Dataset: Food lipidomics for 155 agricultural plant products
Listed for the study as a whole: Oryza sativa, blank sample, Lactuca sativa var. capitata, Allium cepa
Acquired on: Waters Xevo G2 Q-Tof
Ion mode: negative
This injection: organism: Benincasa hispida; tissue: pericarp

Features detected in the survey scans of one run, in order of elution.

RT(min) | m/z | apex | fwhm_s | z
11.02 | 691.447 | 5.0e2 | 4 | -
11.02 | 134.034 | 1.7e2 | 3 | -
11.03 | 119.945 | 2.6e2 | 3 | -
11.03 | 300.204 | 1.8e2 | 3 | -
11.04 | 322.717 | 5.4e2 | 2 | -
11.04 | 699.490 | 1.7e2 | 3 | -
11.04 | 199.806 | 4.1e2 | 2 | -
11.04 | 144.885 | 3.6e2 | 2 | -
11.04 | 697.478 | 3.2e2 | 2 | -
11.04 | 101.931 | 2.7e2 | 2 | -
11.04 | 221.843 | 2.3e2 | 4 | -
11.05 | 670.459 | 3.4e2 | 2 | -
11.05 | 107.027 | 1.9e2 | 4 | -
11.06 | 695.470 | 6.6e2 | 5 | -
11.06 | 195.815 | 3.5e2 | 3 | -
11.06 | 162.896 | 2.1e2 | 1 | -
11.06 | 161.895 | 2.9e2 | 1 | -
11.06 | 219.852 | 1.8e2 | 3 | -
11.07 | 324.714 | 2.4e2 | 2 | -
11.07 | 257.820 | 1.7e2 | 4 | -
11.08 | 231.939 | 2.7e2 | 2 | -
11.08 | 139.009 | 1.7e2 | 2 | -
11.08 | 136.050 | 1.8e2 | 3 | -
11.09 | 134.894 | 2.1e2 | 2 | -
11.09 | 734.451 | 1.9e2 | 2 | -
11.10 | 195.809 | 4.6e2 | 2 | -
11.10 | 127.048 | 2.6e2 | 3 | -
11.10 | 119.948 | 2.3e2 | 5 | -
11.10 | 162.893 | 2.0e2 | 3 | -
11.10 | 124.050 | 1.7e2 | 2 | -
11.10 | 219.844 | 3.3e2 | 3 | -
11.10 | 696.475 | 3.2e2 | 4 | -
11.11 | 199.804 | 1.9e2 | 4 | -
11.11 | 732.449 | 2.8e2 | 4 | -
11.11 | 116.927 | 1.9e2 | 2 | -
11.12 | 299.208 | 5.0e2 | 2 | -
11.12 | 430.630 | 2.1e2 | 2 | -
11.12 | 694.441 | 2.0e2 | 2 | -
11.13 | 144.879 | 3.1e2 | 3 | -
11.13 | 137.009 | 2.4e2 | 2 | -
11.14 | 119.945 | 2.3e2 | 2 | -
11.14 | 243.896 | 2.0e2 | 2 | -
11.14 | 121.044 | 1.9e2 | 2 | -
11.14 | 673.480 | 1.7e2 | 4 | -
11.14 | 159.894 | 2.3e2 | 2 | -
11.14 | 729.428 | 2.0e2 | 3 | -
11.15 | 299.201 | 5.4e2 | 4 | -
11.15 | 142.881 | 4.0e2 | 6 | -
11.15 | 322.715 | 4.5e2 | 3 | -
11.16 | 159.977 | 2.7e2 | 1 | -
11.16 | 197.808 | 5.2e2 | 7 | -
11.16 | 695.460 | 3.8e2 | 2 | -
11.16 | 123.057 | 2.1e2 | 4 | -
11.16 | 320.717 | 4.8e2 | 3 | -
11.17 | 146.966 | 4.0e2 | 8 | -
11.17 | 199.807 | 3.6e2 | 2 | -
11.18 | 125.035 | 1.8e2 | 3 | -
11.18 | 672.475 | 3.7e2 | 3 | -
11.19 | 219.848 | 3.7e2 | 5 | -
11.19 | 101.933 | 2.3e2 | 2 | -
11.19 | 137.035 | 1.9e2 | 5 | -
11.21 | 106.039 | 2.9e2 | 2 | -
11.21 | 136.050 | 2.0e2 | 1 | -
11.22 | 157.932 | 1.7e2 | 4 | -
11.22 | 122.035 | 2.1e2 | 1 | -
11.23 | 670.451 | 2.8e2 | 3 | -
11.23 | 121.043 | 1.7e2 | 3 | -
11.24 | 197.810 | 4.9e2 | 4 | -
11.24 | 199.806 | 2.7e2 | 6 | -
11.24 | 127.050 | 1.8e2 | 3 | -
11.24 | 144.880 | 3.6e2 | 5 | -
11.24 | 671.471 | 5.9e2 | 5 | -
11.24 | 181.941 | 2.1e2 | 2 | -
11.25 | 123.055 | 2.1e2 | 3 | -
11.25 | 734.466 | 2.6e2 | 2 | -
11.25 | 758.460 | 2.0e2 | 2 | -
11.26 | 146.969 | 3.6e2 | 2 | -
11.26 | 697.479 | 3.0e2 | 2 | -
11.26 | 148.054 | 5.7e2 | 1 | -
11.26 | 142.882 | 2.2e2 | 2 | -
11.27 | 696.456 | 2.6e2 | 2 | -
11.28 | 134.038 | 2.1e2 | 2 | -
11.28 | 318.713 | 2.1e2 | 2 | -
11.28 | 197.807 | 5.2e2 | 5 | -
11.28 | 691.433 | 3.8e2 | 5 | -
11.28 | 159.979 | 2.0e2 | 2 | -
11.28 | 137.029 | 1.8e2 | 2 | -
11.29 | 107.027 | 1.7e2 | 3 | -
11.29 | 124.051 | 1.7e2 | 2 | -
11.30 | 672.467 | 3.1e2 | 5 | -
11.30 | 187.942 | 2.8e2 | 3 | -
11.30 | 754.419 | 2.6e2 | 2 | -
11.30 | 318.719 | 2.1e2 | 4 | -
11.31 | 199.809 | 1.7e2 | 2 | -
11.32 | 734.461 | 1.8e2 | 2 | -
11.34 | 696.474 | 4.4e2 | 2 | -
11.34 | 756.468 | 1.9e2 | 2 | -
11.34 | 231.928 | 1.7e2 | 2 | -
11.35 | 124.054 | 2.0e2 | 3 | -
11.35 | 299.204 | 4.8e2 | 6 | -
11.35 | 320.717 | 4.7e2 | 2 | -
11.36 | 693.452 | 5.9e2 | 2 | -
11.36 | 101.931 | 2.0e2 | 1 | -
11.37 | 142.884 | 3.1e2 | 7 | -
11.37 | 199.803 | 2.1e2 | 3 | -
11.37 | 672.475 | 3.5e2 | 2 | -
11.38 | 318.710 | 2.5e2 | 1 | -
11.38 | 696.462 | 2.5e2 | 2 | -
11.38 | 134.036 | 1.8e2 | 1 | -
11.38 | 670.441 | 3.5e2 | 2 | -
11.38 | 106.042 | 2.5e2 | 2 | -
11.38 | 182.838 | 1.8e2 | 2 | -
11.39 | 182.865 | 2.2e2 | 1 | -
11.39 | 669.458 | 4.3e2 | 4 | -
11.39 | 137.038 | 3.4e2 | 3 | -
11.39 | 756.449 | 2.4e2 | 3 | -
11.39 | 146.876 | 1.8e2 | 1 | -
11.40 | 219.848 | 4.2e2 | 2 | -
11.40 | 144.886 | 2.2e2 | 2 | -
11.40 | 157.932 | 2.0e2 | 1 | -
11.40 | 691.437 | 3.9e2 | 4 | -
11.41 | 669.449 | 5.7e2 | 11 | 1
11.41 | 695.474 | 4.1e2 | 3 | -
11.43 | 299.204 | 5.1e2 | 2 | -
11.43 | 144.879 | 4.1e2 | 2 | -
11.43 | 669.457 | 5.1e2 | 2 | -
11.43 | 142.882 | 2.6e2 | 5 | -
11.43 | 127.051 | 2.4e2 | 3 | -
11.43 | 756.458 | 2.1e2 | 2 | -
11.43 | 146.962 | 2.7e2 | 2 | -
11.43 | 754.417 | 2.2e2 | 2 | -
11.43 | 148.049 | 2.2e2 | 2 | -
11.43 | 755.433 | 1.7e2 | 2 | -
11.44 | 320.719 | 4.1e2 | 3 | -
11.45 | 693.457 | 6.2e2 | 10 | -
11.45 | 119.943 | 2.1e2 | 2 | -
11.45 | 322.713 | 5.5e2 | 3 | -
11.45 | 324.708 | 2.0e2 | 2 | -
11.46 | 695.466 | 6.3e2 | 4 | -
11.46 | 694.459 | 3.8e2 | 3 | -
11.46 | 732.448 | 2.3e2 | 2 | -
11.46 | 137.009 | 2.1e2 | 4 | -
11.46 | 243.901 | 2.8e2 | 4 | -
11.46 | 134.035 | 2.4e2 | 5 | -
11.46 | 123.057 | 2.1e2 | 6 | -
11.47 | 672.477 | 3.7e2 | 2 | -
11.47 | 697.477 | 2.7e2 | 4 | -
11.47 | 344.184 | 1.7e2 | 2 | -
11.48 | 146.965 | 5.3e2 | 6 | -
11.48 | 243.897 | 2.6e2 | 5 | -
11.49 | 187.943 | 2.6e2 | 2 | -
11.49 | 199.806 | 3.4e2 | 2 | -
11.49 | 221.839 | 2.7e2 | 2 | -
11.49 | 257.814 | 1.7e2 | 2 | -
11.50 | 159.982 | 2.1e2 | 1 | -
11.50 | 670.464 | 3.7e2 | 2 | -
11.51 | 221.845 | 3.4e2 | 3 | -
11.51 | 243.906 | 1.9e2 | 3 | -
11.51 | 696.472 | 2.9e2 | 4 | -
11.51 | 148.049 | 1.9e2 | 4 | -
11.51 | 324.718 | 1.8e2 | 2 | -
11.52 | 672.462 | 3.3e2 | 2 | -
11.52 | 138.019 | 2.0e2 | 2 | -
11.53 | 780.453 | 3.1e2 | 3 | -
11.53 | 121.041 | 1.8e2 | 2 | -
11.53 | 199.802 | 2.0e2 | 3 | -
11.53 | 142.880 | 4.0e2 | 2 | -
11.53 | 136.047 | 2.7e2 | 3 | -
11.54 | 130.040 | 1.7e2 | 5 | -
11.55 | 695.467 | 4.2e2 | 4 | -
11.55 | 137.031 | 2.5e2 | 4 | -
11.55 | 694.457 | 1.8e2 | 5 | -
11.55 | 697.495 | 2.6e2 | 2 | -
11.56 | 732.444 | 6.0e2 | 1 | -
11.57 | 144.881 | 4.6e2 | 6 | -
11.58 | 694.447 | 2.2e2 | 2 | -
11.58 | 201.958 | 2.1e2 | 2 | -
11.59 | 137.011 | 1.8e2 | 2 | -
11.59 | 195.812 | 4.6e2 | 10 | -
11.60 | 142.887 | 3.1e2 | 3 | -
11.60 | 219.851 | 1.7e2 | 2 | -
11.60 | 735.480 | 2.2e2 | 2 | -
11.61 | 754.442 | 2.6e2 | 4 | -
11.61 | 162.891 | 1.7e2 | 2 | -
11.62 | 756.441 | 2.1e2 | 2 | -
11.63 | 693.453 | 4.8e2 | 1 | -
11.63 | 159.895 | 2.3e2 | 2 | -
11.63 | 134.892 | 1.8e2 | 1 | -
11.63 | 691.434 | 1.8e2 | 1 | -
11.63 | 142.881 | 5.0e2 | 3 | -
11.63 | 324.713 | 2.4e2 | 4 | -
11.64 | 197.807 | 6.5e2 | 2 | -
11.64 | 696.470 | 1.8e2 | 3 | -
11.64 | 134.036 | 1.7e2 | 2 | -
11.65 | 187.944 | 4.5e2 | 2 | -
11.65 | 758.465 | 2.1e2 | 2 | -
11.65 | 182.839 | 2.0e2 | 1 | -
11.65 | 691.446 | 2.5e2 | 2 | -
11.65 | 697.490 | 1.7e2 | 2 | -
11.65 | 694.459 | 4.1e2 | 2 | -
11.65 | 124.052 | 2.2e2 | 4 | -
11.67 | 221.843 | 2.6e2 | 4 | -
11.67 | 123.055 | 2.2e2 | 4 | -
11.67 | 142.884 | 3.2e2 | 2 | -
11.67 | 430.630 | 1.9e2 | 3 | -
11.68 | 693.441 | 4.2e2 | 2 | -
11.68 | 116.927 | 1.8e2 | 2 | -
11.69 | 670.455 | 5.8e2 | 3 | -
11.69 | 695.467 | 5.4e2 | 11 | -
11.69 | 255.823 | 1.9e2 | 2 | -
11.69 | 691.439 | 1.7e2 | 3 | -
11.70 | 195.810 | 5.6e2 | 2 | -
11.70 | 187.940 | 1.8e2 | 3 | -
11.71 | 130.043 | 2.3e2 | 2 | -
11.72 | 672.463 | 3.2e2 | 1 | -
11.72 | 324.711 | 3.0e2 | 2 | -
11.72 | 320.716 | 5.4e2 | 1 | -
11.72 | 197.805 | 4.9e2 | 2 | -
11.72 | 219.843 | 2.8e2 | 2 | -
11.72 | 697.477 | 1.8e2 | 2 | -
11.72 | 106.041 | 2.5e2 | 2 | -
11.73 | 754.428 | 3.6e2 | 2 | -
11.73 | 187.946 | 2.0e2 | 2 | -
11.73 | 692.428 | 2.0e2 | 2 | -
11.74 | 671.459 | 5.3e2 | 2 | -
11.74 | 692.442 | 2.1e2 | 3 | -
11.74 | 672.481 | 3.1e2 | 1 | -
11.75 | 144.881 | 4.3e2 | 3 | -
11.75 | 159.891 | 3.3e2 | 3 | -
11.75 | 734.455 | 3.3e2 | 3 | -
11.75 | 202.936 | 1.8e2 | 3 | -
11.75 | 693.447 | 4.8e2 | 2 | -
11.75 | 136.054 | 1.9e2 | 2 | -
11.75 | 110.038 | 1.8e2 | 1 | -
11.75 | 135.018 | 1.7e2 | 2 | -
11.76 | 231.930 | 2.6e2 | 3 | -
11.76 | 243.902 | 1.8e2 | 2 | -
11.77 | 694.455 | 4.4e2 | 5 | -
11.77 | 670.440 | 4.4e2 | 1 | -
11.78 | 187.943 | 3.2e2 | 2 | -
11.79 | 124.048 | 2.0e2 | 4 | -
11.79 | 669.460 | 5.6e2 | 2 | -
11.79 | 320.718 | 3.8e2 | 4 | -
11.79 | 187.950 | 2.2e2 | 3 | -
11.80 | 672.471 | 3.1e2 | 3 | -
11.80 | 691.433 | 2.6e2 | 6 | -
11.80 | 136.051 | 2.3e2 | 4 | -
11.80 | 197.808 | 4.7e2 | 5 | -
11.80 | 124.054 | 2.1e2 | 2 | -
11.80 | 758.453 | 1.8e2 | 2 | -
11.82 | 485.291 | 2.8e2 | 3 | -
11.82 | 695.460 | 4.0e2 | 1 | -
11.82 | 181.939 | 2.0e2 | 4 | -
11.84 | 299.200 | 4.6e2 | 4 | -
11.84 | 763.463 | 3.1e2 | 2 | -
11.84 | 148.054 | 1.8e2 | 2 | -
11.84 | 144.883 | 3.5e2 | 3 | -
11.84 | 670.457 | 2.9e2 | 4 | -
11.84 | 324.712 | 2.0e2 | 2 | -
11.85 | 146.964 | 6.6e2 | 5 | -
11.85 | 144.887 | 2.4e2 | 2 | -
11.85 | 123.055 | 2.6e2 | 9 | -
11.86 | 669.458 | 6.4e2 | 3 | -
11.86 | 109.045 | 2.8e2 | 2 | -
11.86 | 107.028 | 1.7e2 | 2 | -
11.87 | 134.035 | 3.5e2 | 2 | -
11.87 | 101.934 | 2.7e2 | 2 | -
11.87 | 131.035 | 1.9e2 | 2 | -
11.87 | 144.879 | 3.9e2 | 1 | -
11.87 | 195.814 | 2.9e2 | 3 | -
11.87 | 148.050 | 2.7e2 | 2 | -
11.87 | 734.469 | 1.7e2 | 4 | -
11.89 | 243.900 | 5.5e2 | 4 | -
11.89 | 199.807 | 2.6e2 | 2 | -
11.89 | 696.470 | 3.3e2 | 5 | -
11.89 | 127.053 | 2.1e2 | 3 | -
11.90 | 320.719 | 3.0e2 | 2 | -
11.90 | 134.037 | 3.3e2 | 1 | -
11.90 | 670.455 | 3.3e2 | 2 | -
11.90 | 673.479 | 2.7e2 | 2 | -
11.91 | 732.451 | 2.0e2 | 1 | -
11.91 | 756.443 | 5.1e2 | 2 | -
11.92 | 195.811 | 5.6e2 | 4 | -
11.92 | 672.469 | 3.6e2 | 5 | -
11.92 | 219.845 | 2.3e2 | 3 | -
11.92 | 142.883 | 4.6e2 | 3 | -
11.92 | 138.021 | 2.4e2 | 2 | -
11.93 | 322.712 | 4.0e2 | 5 | -
11.94 | 693.457 | 6.0e2 | 5 | -
11.94 | 299.199 | 4.8e2 | 4 | -
11.94 | 219.847 | 2.8e2 | 4 | -
11.94 | 756.453 | 2.3e2 | 2 | -
11.94 | 255.817 | 1.9e2 | 2 | -
11.94 | 119.945 | 1.7e2 | 3 | -
11.95 | 195.815 | 4.1e2 | 4 | -
11.95 | 691.442 | 2.2e2 | 1 | -
11.95 | 320.714 | 2.7e2 | 3 | -
11.96 | 322.716 | 4.8e2 | 3 | -
11.96 | 130.037 | 1.8e2 | 3 | -
11.96 | 142.887 | 3.3e2 | 2 | -
11.96 | 125.037 | 2.3e2 | 3 | -
11.97 | 221.842 | 4.8e2 | 2 | -
11.97 | 107.025 | 2.3e2 | 1 | -
11.97 | 123.052 | 1.7e2 | 3 | -
11.97 | 130.992 | 2.2e2 | 1 | -
11.98 | 756.436 | 3.0e2 | 1 | -
11.98 | 669.456 | 6.6e2 | 3 | -
11.99 | 144.883 | 3.4e2 | 7 | -
11.99 | 691.431 | 2.0e2 | 2 | -
11.99 | 101.934 | 1.8e2 | 1 | -
11.99 | 123.058 | 2.4e2 | 4 | -
11.99 | 148.048 | 2.3e2 | 2 | -
11.99 | 324.711 | 2.1e2 | 3 | -
11.99 | 318.723 | 1.8e2 | 5 | -
11.99 | 485.282 | 2.0e2 | 2 | -
11.99 | 696.458 | 1.8e2 | 2 | -
12.01 | 732.443 | 4.9e2 | 2 | -
12.01 | 756.454 | 3.3e2 | 2 | -
12.01 | 180.863 | 2.3e2 | 3 | -
12.02 | 124.049 | 2.7e2 | 3 | -
12.02 | 127.053 | 1.8e2 | 2 | -
12.02 | 146.967 | 4.4e2 | 4 | -
12.02 | 695.476 | 3.3e2 | 2 | -
12.02 | 694.460 | 3.0e2 | 3 | -
12.03 | 142.881 | 2.5e2 | 3 | -
12.03 | 319.227 | 1.7e2 | 3 | -
12.04 | 197.809 | 5.9e2 | 9 | -
12.04 | 299.205 | 4.3e2 | 6 | -
12.04 | 122.037 | 2.6e2 | 2 | -
12.05 | 691.443 | 3.0e2 | 3 | -
12.06 | 187.941 | 2.3e2 | 3 | -
12.06 | 106.042 | 1.7e2 | 3 | -
12.06 | 324.710 | 2.9e2 | 4 | -
12.07 | 134.034 | 2.4e2 | 2 | -
12.07 | 670.454 | 2.1e2 | 3 | -
12.08 | 756.448 | 3.2e2 | 3 | -
12.08 | 107.023 | 1.8e2 | 1 | -
12.08 | 139.009 | 3.1e2 | 2 | -
12.08 | 148.052 | 1.8e2 | 2 | -
12.09 | 299.201 | 4.5e2 | 1 | -
12.10 | 697.483 | 3.3e2 | 1 | -
12.11 | 691.436 | 2.7e2 | 4 | -
12.11 | 124.054 | 2.5e2 | 3 | -
12.11 | 134.895 | 1.8e2 | 3 | -
12.12 | 669.465 | 5.4e2 | 3 | -
12.13 | 693.453 | 6.0e2 | 11 | -
12.13 | 144.879 | 4.6e2 | 3 | -
12.13 | 139.004 | 2.9e2 | 2 | -
12.13 | 187.945 | 2.5e2 | 4 | -
12.14 | 324.705 | 2.5e2 | 3 | -
12.14 | 695.460 | 6.0e2 | 2 | -
12.15 | 137.035 | 3.0e2 | 2 | -
12.15 | 136.054 | 2.4e2 | 2 | -
12.15 | 146.966 | 5.9e2 | 4 | -
12.15 | 135.056 | 2.5e2 | 2 | -
12.16 | 197.801 | 5.1e2 | 2 | -
12.16 | 243.899 | 3.0e2 | 2 | -
12.16 | 199.807 | 2.6e2 | 2 | -
12.16 | 156.894 | 2.0e2 | 3 | -
12.16 | 101.933 | 1.9e2 | 4 | -
12.16 | 123.020 | 2.0e2 | 1 | -
12.16 | 320.714 | 5.1e2 | 2 | -
12.16 | 124.051 | 1.9e2 | 2 | -
12.17 | 756.448 | 2.6e2 | 2 | -
12.18 | 243.956 | 1.7e2 | 1 | -
12.18 | 697.491 | 2.1e2 | 2 | -
12.19 | 695.470 | 4.8e2 | 2 | 1
12.19 | 670.461 | 2.2e2 | 5 | -
12.19 | 672.471 | 4.6e2 | 2 | -
12.19 | 199.801 | 1.7e2 | 2 | -
12.21 | 261.893 | 2.2e2 | 2 | -
12.21 | 221.842 | 3.1e2 | 3 | -
12.21 | 756.442 | 2.0e2 | 2 | -
12.22 | 197.810 | 5.4e2 | 1 | -
12.22 | 148.048 | 2.2e2 | 3 | -
12.22 | 733.454 | 1.9e2 | 1 | -
12.22 | 695.452 | 4.7e2 | 2 | -
12.22 | 731.429 | 1.8e2 | 1 | -
12.23 | 106.043 | 2.8e2 | 4 | -
12.23 | 134.036 | 3.2e2 | 2 | -
12.23 | 124.050 | 1.8e2 | 3 | -
12.24 | 754.435 | 2.0e2 | 3 | -
12.25 | 322.717 | 5.6e2 | 2 | -
12.25 | 142.882 | 4.1e2 | 2 | -
12.25 | 195.811 | 3.0e2 | 1 | -
12.26 | 146.965 | 5.4e2 | 1 | -
12.26 | 199.805 | 2.5e2 | 3 | -
12.26 | 106.039 | 2.1e2 | 4 | -
12.26 | 187.942 | 1.8e2 | 2 | -
12.26 | 144.882 | 6.3e2 | 2 | -
12.26 | 299.201 | 4.5e2 | 2 | -
12.26 | 219.848 | 3.2e2 | 3 | -
12.26 | 139.010 | 2.3e2 | 4 | -
12.27 | 320.714 | 4.7e2 | 2 | -
12.28 | 201.950 | 1.7e2 | 3 | -
12.28 | 322.713 | 3.4e2 | 4 | -
12.28 | 124.048 | 2.4e2 | 2 | -
12.29 | 322.719 | 2.6e2 | 2 | -
12.30 | 130.039 | 1.8e2 | 2 | -
12.31 | 221.842 | 3.1e2 | 2 | -
